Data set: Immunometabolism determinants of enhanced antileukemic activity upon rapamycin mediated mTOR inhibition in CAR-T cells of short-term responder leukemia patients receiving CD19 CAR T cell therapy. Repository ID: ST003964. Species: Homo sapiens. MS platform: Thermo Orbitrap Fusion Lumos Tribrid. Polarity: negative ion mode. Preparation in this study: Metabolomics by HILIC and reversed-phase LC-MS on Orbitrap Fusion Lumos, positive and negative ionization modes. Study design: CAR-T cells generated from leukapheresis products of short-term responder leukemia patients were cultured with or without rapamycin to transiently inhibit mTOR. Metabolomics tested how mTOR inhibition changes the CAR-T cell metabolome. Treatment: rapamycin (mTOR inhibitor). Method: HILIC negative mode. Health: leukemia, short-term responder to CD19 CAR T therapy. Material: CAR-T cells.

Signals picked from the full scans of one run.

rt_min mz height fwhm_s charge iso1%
0.11 216.8537 2.5e5 51 - -
0.11 256.8463 1.1e5 10 - -
0.11 231.9785 9.3e4 11 - -
0.11 314.9281 8.0e4 46 - -
0.11 219.9775 7.2e4 10 - -
0.11 236.9529 5.8e4 16 - -
0.11 97.9313 4.1e4 54 - -
0.11 177.9032 4.0e4 15 - -
0.12 88.0040 1.5e5 26 - -
0.12 92.9749 1.5e5 16 - -
0.12 240.9696 1.3e5 15 - -
0.12 146.0459 8.5e4 11 - -
0.12 245.9438 8.0e4 14 - -
0.12 141.0237 5.8e4 21 - -
0.12 225.9267 4.9e4 11 - -
0.12 149.9448 4.8e4 16 - -
0.12 238.9689 4.4e4 9 - -
0.13 232.9755 2.7e5 10 - -
0.13 196.8949 1.7e5 10 - -
0.13 291.9887 1.2e5 63 - -
0.13 243.9312 1.1e5 14 - -
0.13 268.9422 1.1e5 10 - -
0.13 213.8798 7.4e4 16 - -
0.13 236.9924 6.2e4 10 - -
0.13 316.9793 5.0e4 11 - -
0.13 281.8725 4.9e4 8 - -
0.13 346.0559 4.7e4 14 - -
0.13 126.0196 4.4e4 35 - -
0.13 265.9289 9.9e4 15 - -
0.13 88.9881 8.7e4 48 - -
0.13 212.9108 7.8e4 10 - -
0.13 217.8539 7.2e4 17 - -
0.13 303.9524 5.4e4 13 - -
0.13 244.9653 4.2e4 11 - -
0.14 116.9307 1.3e5 20 - -
0.14 116.0099 6.8e4 16 - -
0.14 159.9653 5.1e4 10 - -
0.15 166.9837 4.3e4 30 - -
0.16 128.9830 4.9e4 48 - -
0.16 203.0230 4.2e4 8 - -
0.17 113.9943 2.2e5 9 - -
0.17 99.0088 1.0e5 53 - -
0.17 305.0820 9.4e4 3 - -
0.17 112.9898 8.2e4 12 - -
0.17 217.9604 6.3e4 20 - -
0.17 215.9600 5.2e4 20 - -
0.17 198.9834 5.2e4 14 - -
0.20 254.9610 1.1e5 48 - -
0.20 112.9822 6.9e4 12 - -
0.20 114.9206 5.7e4 6 - -
0.20 286.8883 4.2e4 6 - -
0.20 243.9680 4.1e4 31 - -
0.21 131.0319 4.8e4 51 - -
0.22 112.9226 1.9e5 425 - -
0.22 120.0568 7.0e4 53 - -
0.22 158.9313 4.8e4 4 - -
0.22 97.0295 4.1e4 39 - -
0.25 112.0041 8.0e4 59 - -
0.25 114.9206 5.6e4 4 - -
0.26 113.9943 2.4e5 4 - -
0.26 356.1717 1.2e5 54 - -
0.27 213.0557 7.6e4 5 - -
0.27 124.0017 5.7e4 44 - -
0.31 114.9203 5.5e4 8 - -
0.32 160.9373 1.4e5 8 - -
0.33 88.0151 8.7e4 62 - -
0.33 126.9050 4.4e4 49 - -
0.34 485.0003 5.5e4 52 - -
0.35 95.0251 9.9e4 63 - -
0.36 158.9461 6.5e4 21 - -
0.36 140.0353 4.1e4 27 - -
0.37 89.0214 1.2e5 70 - -
0.38 292.9459 4.8e4 49 - -
0.39 234.9210 5.4e4 52 - -
0.39 110.0248 5.2e4 59 - -
0.40 113.9943 2.3e5 4 - -
0.40 122.0248 6.6e4 63 - -
0.42 232.9247 2.7e5 54 - -
0.42 375.1791 1.4e5 53 - -
0.42 351.1346 6.6e4 52 - -
0.42 109.0408 4.8e4 58 - -
0.42 143.0350 4.6e4 56 - -
0.42 316.8902 4.6e4 51 - -
0.43 256.9611 1.5e5 50 - -
0.43 116.9237 9.1e4 3 - -
0.43 112.9811 8.3e4 3 - -
0.43 292.8915 5.3e4 52 - -
0.43 217.1082 4.5e4 51 - -
0.43 257.1031 4.3e4 37 - -
0.44 111.0201 1.3e5 69 - -
0.44 241.1810 4.9e4 51 - -
0.44 310.9021 4.0e4 51 - -
0.45 136.9912 1.1e5 57 - -
0.46 196.9944 2.0e5 59 - -
0.47 287.9794 2.3e5 24 - -
0.49 113.9943 2.2e5 5 - -
0.49 223.7983 7.5e4 23 - -
0.49 114.9206 7.4e4 15 - -
0.49 233.9243 4.6e4 53 - -
0.50 156.0014 1.1e5 61 - -
0.51 238.9129 6.3e4 55 - -
0.51 100.0041 6.3e4 60 - -
0.52 156.9985 8.2e4 60 - -
0.52 299.0440 4.1e4 10 - -
0.55 113.9943 2.2e5 8 - -
0.55 264.9507 5.3e4 47 - -
0.56 129.0306 1.0e5 67 - -
0.56 173.0042 9.0e4 45 - -
0.57 112.0405 5.4e4 57 - -
0.57 122.0840 4.0e4 47 - -
0.58 124.0404 4.2e4 13 - -
0.58 182.9975 4.1e4 8 - -
0.59 161.9356 4.1e4 31 - -
0.60 149.0244 4.1e4 54 - -
0.61 298.2468 5.7e4 55 - -
0.61 410.1624 4.4e4 51 - -
0.62 123.0564 4.1e4 46 - -
0.66 160.9115 8.8e4 60 - -
0.66 223.0204 5.6e4 22 - -
0.67 114.0197 1.4e5 70 - -
0.68 145.0870 4.8e4 57 - -
0.68 127.0765 4.7e4 56 - -
0.68 293.1954 4.6e4 20 - -
0.69 248.0801 7.8e4 36 - -
0.69 142.9441 4.7e4 47 - -
0.69 327.1910 4.2e4 30 - -
0.70 244.9759 5.9e4 43 - -
0.70 288.0239 5.8e4 50 - -
0.71 113.9943 2.0e5 5 - -
0.72 328.1683 5.7e4 48 - -
0.72 121.0139 5.4e4 55 - -
0.72 182.9970 4.1e4 11 - -
0.73 103.0037 3.0e5 58 - -
0.73 114.9205 5.2e4 14 - -
0.73 136.9670 4.5e4 7 - -
0.74 158.9462 9.2e4 17 - -
0.74 288.0096 8.8e4 55 - -
0.74 117.9325 4.6e4 27 - -
0.75 116.9329 1.5e5 26 - -
0.75 158.9465 9.5e4 22 - -
0.75 206.1550 8.8e4 63 - -
0.76 113.9942 2.1e5 3 - -
0.76 112.9896 1.5e5 15 - -
0.77 165.0557 5.4e4 54 - -
0.78 105.9605 1.9e5 4 - -
0.78 257.1759 5.9e4 54 - -
0.78 180.0416 5.3e4 54 - -
0.79 112.9900 1.3e5 11 - -
0.79 112.9926 5.6e4 3 - -
0.79 197.0430 4.6e4 14 - -
0.80 98.9491 3.9e5 5 - -
0.80 265.9469 1.4e5 48 - -
0.80 100.9461 1.3e5 5 - -
0.80 232.9793 5.9e4 29 - -
0.80 396.1466 4.2e4 49 - -
0.81 285.8880 1.9e5 53 - -
0.81 341.2698 4.3e4 52 - -
0.81 381.3740 4.1e4 47 - -
0.82 239.0670 9.5e4 10 - -
0.82 158.9313 7.9e4 23 - -
0.82 305.2157 6.2e4 48 - -
0.82 172.0980 4.2e4 49 - -
0.82 315.2539 4.0e4 12 - -
0.83 489.2778 9.5e4 5 - -
0.83 341.1794 8.0e4 9 - -
0.83 288.9764 6.1e4 48 - -
0.83 185.9624 5.7e4 51 - -
0.83 197.0932 4.2e4 36 - -
0.83 91.0302 4.2e4 4 - -
0.84 263.9400 4.3e5 59 - -
0.84 327.1637 7.0e4 8 - -
0.84 258.8643 6.7e4 36 - -
0.84 291.9699 4.7e4 53 - -
0.84 313.1483 4.2e4 4 - -
0.85 263.9498 4.2e5 49 - -
0.85 283.0682 1.1e5 4 - -
0.85 329.1525 7.6e4 47 - -
0.85 236.0964 7.3e4 48 - -
0.85 97.0408 4.9e4 20 - -
0.85 98.9756 4.7e4 15 - -
0.87 116.9331 1.3e5 16 - -
0.87 405.2682 4.9e4 47 - -
0.88 290.9687 3.6e5 55 - -
0.88 139.0150 7.3e4 61 - -
0.88 271.1915 4.4e4 47 - -
0.89 286.8884 4.8e4 39 - -
0.90 162.9824 7.5e4 5 - -
0.90 114.9206 4.9e4 11 - -
0.91 298.1296 3.5e5 4 1 14
0.91 421.2269 2.9e5 4 1 25
0.91 171.0775 1.7e5 64 - -
0.91 116.9335 1.2e5 10 - -
0.91 112.9905 1.1e5 8 - -
0.91 349.2420 9.0e4 2 - -
0.91 417.2115 4.1e4 19 - -
0.92 307.1948 3.3e5 3 1 20
0.92 321.2105 2.8e5 3 - -
0.92 116.9247 9.1e4 4 - -
0.92 130.9442 6.0e4 34 - -
0.92 278.1847 4.8e4 52 - -
